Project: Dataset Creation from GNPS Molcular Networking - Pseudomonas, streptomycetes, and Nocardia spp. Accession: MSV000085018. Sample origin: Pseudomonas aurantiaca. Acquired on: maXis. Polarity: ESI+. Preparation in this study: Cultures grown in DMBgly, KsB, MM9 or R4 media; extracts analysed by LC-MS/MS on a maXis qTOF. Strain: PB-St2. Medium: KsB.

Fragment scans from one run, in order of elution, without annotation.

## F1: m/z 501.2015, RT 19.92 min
481.177 : 4
464.170 : 12
463.166 : 28
226.070 : 5
225.067 : 29
223.051 : 3
219.103 : 6
208.059 : 16
207.056 : 100
179.061 : 6

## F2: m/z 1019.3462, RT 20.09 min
523.176 : 7
522.173 : 33
521.170 : 100
478.183 : 5
477.180 : 14

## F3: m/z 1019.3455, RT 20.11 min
523.176 : 7
522.173 : 33
521.170 : 100
478.183 : 4
477.180 : 13

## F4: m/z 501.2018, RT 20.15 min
481.177 : 11
465.173 : 8
464.170 : 37
463.166 : 82
435.172 : 6
225.067 : 21
219.102 : 11
208.059 : 16
207.056 : 100
179.061 : 7

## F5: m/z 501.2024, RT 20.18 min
481.177 : 5
464.170 : 21
463.167 : 43
225.067 : 22
223.051 : 5
219.102 : 11
208.059 : 15
207.056 : 100
183.081 : 4
179.061 : 7

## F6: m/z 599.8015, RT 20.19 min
599.804 : 23
568.808 : 22
568.306 : 59
567.804 : 100
511.764 : 21
511.261 : 33
361.674 : 10
284.222 : 12
256.228 : 32
86.097 : 27

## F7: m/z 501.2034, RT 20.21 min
464.170 : 14
463.167 : 29
241.062 : 6
226.070 : 4
225.067 : 26
223.051 : 10
219.103 : 11
208.059 : 14
207.056 : 100
179.061 : 7

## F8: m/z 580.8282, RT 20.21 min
496.304 : 6
453.203 : 11
435.192 : 7
312.156 : 10
284.223 : 31
257.231 : 18
256.228 : 100
235.076 : 8
213.088 : 6
86.097 : 66

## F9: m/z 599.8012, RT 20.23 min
599.803 : 26
568.807 : 23
568.307 : 61
567.804 : 100
543.262 : 8
511.763 : 18
511.262 : 29
361.676 : 8
256.228 : 21
86.097 : 19

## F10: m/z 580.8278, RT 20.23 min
496.303 : 6
453.203 : 11
366.170 : 6
312.157 : 9
285.226 : 6
284.223 : 34
257.231 : 20
256.228 : 100
235.076 : 10
86.097 : 66

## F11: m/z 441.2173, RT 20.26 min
441.219 : 100
425.223 : 16
424.211 : 5
423.208 : 13
341.162 : 8
340.155 : 26
339.150 : 82
251.118 : 6
245.108 : 13
223.124 : 11

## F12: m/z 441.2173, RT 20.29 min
441.219 : 100
425.224 : 10
423.208 : 13
341.163 : 6
340.155 : 26
339.150 : 84
285.103 : 5
251.118 : 5
245.108 : 12
223.123 : 11

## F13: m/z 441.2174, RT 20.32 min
441.219 : 100
425.224 : 6
423.208 : 15
341.162 : 6
340.155 : 28
339.150 : 92
285.103 : 4
251.119 : 5
245.108 : 12
223.124 : 12

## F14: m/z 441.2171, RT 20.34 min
441.219 : 98
424.211 : 4
423.208 : 12
341.161 : 7
340.155 : 32
339.150 : 100
285.103 : 4
251.119 : 5
245.108 : 12
223.124 : 11

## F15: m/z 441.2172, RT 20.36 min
441.218 : 99
424.211 : 3
423.208 : 12
341.161 : 6
340.154 : 31
339.150 : 100
285.103 : 3
251.119 : 5
245.108 : 12
223.124 : 12

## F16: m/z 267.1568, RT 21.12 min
267.158 : 5
251.093 : 7
250.075 : 18
234.080 : 14
226.070 : 6
225.067 : 33
208.058 : 16
207.056 : 100
179.060 : 21
71.085 : 6

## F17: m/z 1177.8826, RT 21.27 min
786.598 : 11
785.594 : 21
767.584 : 6
393.301 : 4
376.294 : 11
375.290 : 38
359.286 : 4
358.283 : 29
357.279 : 100
339.269 : 6

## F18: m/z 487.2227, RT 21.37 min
251.082 : 4
226.070 : 12
225.067 : 65
223.051 : 4
209.133 : 4
208.059 : 15
207.056 : 100
179.061 : 4
169.102 : 4
143.086 : 2

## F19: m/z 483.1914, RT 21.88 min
447.172 : 14
408.143 : 13
407.140 : 42
389.129 : 10
345.140 : 21
309.103 : 16
225.067 : 28
223.051 : 16
208.059 : 19
207.056 : 100

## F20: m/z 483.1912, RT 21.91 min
449.187 : 7
447.171 : 7
407.140 : 23
345.140 : 10
309.103 : 8
225.067 : 44
223.051 : 13
208.059 : 14
207.056 : 100
179.061 : 9

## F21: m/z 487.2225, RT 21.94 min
449.187 : 3
226.070 : 11
225.066 : 69
223.051 : 4
209.133 : 3
208.059 : 18
207.056 : 100
179.061 : 6
169.102 : 3
143.086 : 4

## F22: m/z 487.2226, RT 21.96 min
449.186 : 2
226.070 : 11
225.067 : 68
223.051 : 3
209.133 : 3
208.059 : 16
207.056 : 100
179.061 : 4
169.102 : 2
143.086 : 3

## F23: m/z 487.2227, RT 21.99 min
387.255 : 4
226.070 : 11
225.067 : 70
223.051 : 3
209.133 : 3
208.059 : 15
207.056 : 100
179.061 : 5
169.102 : 3
143.086 : 4

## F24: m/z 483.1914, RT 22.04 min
463.166 : 3
241.062 : 7
226.070 : 3
225.066 : 21
224.054 : 3
223.051 : 21
208.059 : 14
207.056 : 100
179.061 : 8

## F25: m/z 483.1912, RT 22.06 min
463.166 : 2
241.062 : 6
226.070 : 3
225.066 : 18
224.055 : 3
223.051 : 17
208.059 : 15
207.056 : 100
179.061 : 7

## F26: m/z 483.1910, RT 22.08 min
241.062 : 5
226.070 : 2
225.066 : 16
223.051 : 13
208.059 : 15
207.056 : 100
179.061 : 7

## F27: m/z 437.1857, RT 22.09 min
437.187 : 4
423.208 : 27
395.213 : 3
301.112 : 3
249.103 : 6
240.994 : 3
236.095 : 3
225.101 : 4
224.093 : 23
223.087 : 100

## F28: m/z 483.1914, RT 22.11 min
481.177 : 2
241.062 : 4
226.070 : 3
225.067 : 16
223.051 : 12
208.059 : 15
207.056 : 100
179.061 : 7

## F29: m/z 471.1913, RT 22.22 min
442.222 : 29
441.219 : 100
267.114 : 14
251.082 : 35
239.082 : 38
235.088 : 12
225.067 : 29
223.087 : 21
181.077 : 7
155.086 : 7

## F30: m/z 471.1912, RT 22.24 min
442.222 : 27
441.218 : 100
267.113 : 14
251.082 : 26
239.082 : 28
235.087 : 9
225.067 : 23
223.087 : 13
181.076 : 6
155.086 : 6

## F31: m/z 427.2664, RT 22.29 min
427.267 : 100
383.176 : 7
369.161 : 16
267.157 : 22
250.111 : 5
239.126 : 28
223.087 : 7
211.087 : 6
209.072 : 6
181.077 : 13

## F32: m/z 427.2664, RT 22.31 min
427.268 : 100
383.176 : 4
369.160 : 12
267.158 : 19
239.126 : 29
223.087 : 6
211.131 : 5
211.087 : 4
209.071 : 4
181.077 : 14

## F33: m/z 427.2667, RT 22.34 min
427.268 : 100
383.177 : 4
369.161 : 10
267.158 : 18
240.129 : 4
239.126 : 32
223.087 : 4
211.132 : 6
182.080 : 3
181.077 : 18

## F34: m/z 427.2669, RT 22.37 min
427.268 : 100
369.161 : 6
268.161 : 3
267.158 : 14
240.130 : 4
239.126 : 37
223.087 : 5
211.131 : 5
182.080 : 4
181.077 : 24

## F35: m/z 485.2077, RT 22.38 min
449.187 : 3
375.172 : 4
361.155 : 4
343.145 : 4
242.065 : 7
241.062 : 48
225.066 : 7
224.054 : 15
223.051 : 100
207.056 : 14

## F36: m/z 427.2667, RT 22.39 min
427.268 : 100
425.186 : 3
369.161 : 5
267.157 : 12
240.130 : 6
239.126 : 38
223.087 : 4
211.131 : 6
182.080 : 4
181.077 : 25

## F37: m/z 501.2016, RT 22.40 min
459.168 : 5
242.065 : 11
241.062 : 70
225.064 : 2
224.054 : 16
223.051 : 100
207.056 : 4

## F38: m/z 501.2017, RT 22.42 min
459.170 : 5
242.064 : 11
241.062 : 68
224.054 : 16
223.051 : 100
207.056 : 3

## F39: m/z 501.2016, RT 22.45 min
459.170 : 3
242.065 : 10
241.061 : 66
224.054 : 15
223.051 : 100
207.056 : 2

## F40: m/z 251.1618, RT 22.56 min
235.087 : 31
226.107 : 8
225.103 : 100
224.095 : 47
223.088 : 21
210.079 : 13
197.108 : 26
182.084 : 5
181.075 : 5
95.086 : 7

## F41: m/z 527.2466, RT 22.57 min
320.126 : 2
319.123 : 13
303.119 : 3
302.116 : 18
301.112 : 100
285.134 : 5
284.105 : 8
283.101 : 43

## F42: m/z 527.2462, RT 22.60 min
320.126 : 3
319.123 : 12
303.119 : 3
302.115 : 20
301.112 : 100
285.134 : 5
284.105 : 9
283.101 : 45
267.124 : 2

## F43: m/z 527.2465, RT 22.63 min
442.226 : 3
320.126 : 3
319.123 : 12
303.120 : 2
302.115 : 18
301.112 : 100
285.134 : 5
284.105 : 10
283.101 : 50
267.124 : 2

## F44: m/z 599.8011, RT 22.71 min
599.805 : 25
568.807 : 23
568.306 : 69
567.804 : 100
511.763 : 17
511.263 : 30
373.191 : 24
359.171 : 18
256.228 : 18
86.097 : 18

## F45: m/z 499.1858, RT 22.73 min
461.151 : 7
443.141 : 5
250.070 : 5
249.067 : 21
242.065 : 7
241.061 : 49
224.054 : 14
223.051 : 100
195.117 : 12
131.086 : 4

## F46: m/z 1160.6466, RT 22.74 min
1160.652 : 51
1142.641 : 38
878.439 : 47
877.436 : 97
749.397 : 40
748.393 : 100
730.383 : 30
665.357 : 50
595.372 : 63
566.287 : 91

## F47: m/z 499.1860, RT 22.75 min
461.151 : 4
250.070 : 3
249.067 : 12
242.065 : 7
241.062 : 48
224.054 : 15
223.051 : 100
195.117 : 14
167.086 : 3
131.086 : 5

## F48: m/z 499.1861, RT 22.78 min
461.151 : 2
249.067 : 6
242.065 : 7
241.061 : 46
224.054 : 14
223.051 : 100
196.121 : 3
195.117 : 16
167.086 : 4
131.086 : 6

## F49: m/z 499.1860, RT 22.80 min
249.067 : 4
242.065 : 7
241.062 : 48
224.054 : 14
223.051 : 100
196.121 : 3
195.117 : 17
185.096 : 2
167.086 : 4
131.086 : 6

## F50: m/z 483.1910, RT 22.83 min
241.062 : 6
226.070 : 5
225.067 : 35
224.054 : 3
223.051 : 17
208.059 : 15
207.056 : 100
195.117 : 7
179.061 : 7
131.086 : 3

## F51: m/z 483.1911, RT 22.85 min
241.062 : 3
226.070 : 4
225.067 : 30
223.051 : 11
208.059 : 15
207.056 : 100
195.117 : 9
179.061 : 7
167.086 : 2
131.086 : 4

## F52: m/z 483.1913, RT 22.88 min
226.070 : 4
225.067 : 27
223.051 : 5
208.059 : 16
207.056 : 100
195.118 : 10
179.061 : 7
167.086 : 2
131.086 : 4

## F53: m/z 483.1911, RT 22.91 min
226.070 : 4
225.067 : 26
223.051 : 3
208.059 : 15
207.056 : 100
195.117 : 10
179.061 : 7
167.086 : 2
131.086 : 4

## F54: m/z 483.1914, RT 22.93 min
226.070 : 4
225.067 : 26
223.051 : 2
208.059 : 15
207.056 : 100
195.118 : 9
179.061 : 7
167.086 : 2
131.086 : 4

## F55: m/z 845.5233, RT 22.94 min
845.525 : 100
521.169 : 3
521.141 : 4
519.154 : 2
507.188 : 3
506.182 : 3
505.174 : 14
411.237 : 2
381.226 : 3
241.063 : 2

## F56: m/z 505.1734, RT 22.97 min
505.175 : 100
503.357 : 75
503.256 : 35
459.265 : 15
281.115 : 21
247.048 : 40
242.065 : 20
241.062 : 71
224.054 : 29
223.051 : 95

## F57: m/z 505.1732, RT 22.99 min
505.175 : 67
503.356 : 27
503.256 : 13
281.116 : 14
247.049 : 27
242.065 : 15
241.061 : 65
224.054 : 21
223.051 : 100
207.056 : 6

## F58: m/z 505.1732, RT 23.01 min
505.175 : 45
503.357 : 15
503.255 : 6
281.115 : 9
247.049 : 16
242.065 : 16
241.061 : 74
224.054 : 20
223.051 : 100
207.055 : 3

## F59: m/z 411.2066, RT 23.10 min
411.208 : 100
370.200 : 16
369.197 : 60
325.199 : 5
250.111 : 4
224.095 : 6
223.091 : 9
211.087 : 8
210.079 : 3
209.071 : 4

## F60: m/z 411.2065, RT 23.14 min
411.208 : 100
372.255 : 6
370.201 : 15
369.197 : 57
250.111 : 4
224.094 : 4
223.091 : 4
211.087 : 6
209.072 : 5
198.080 : 3
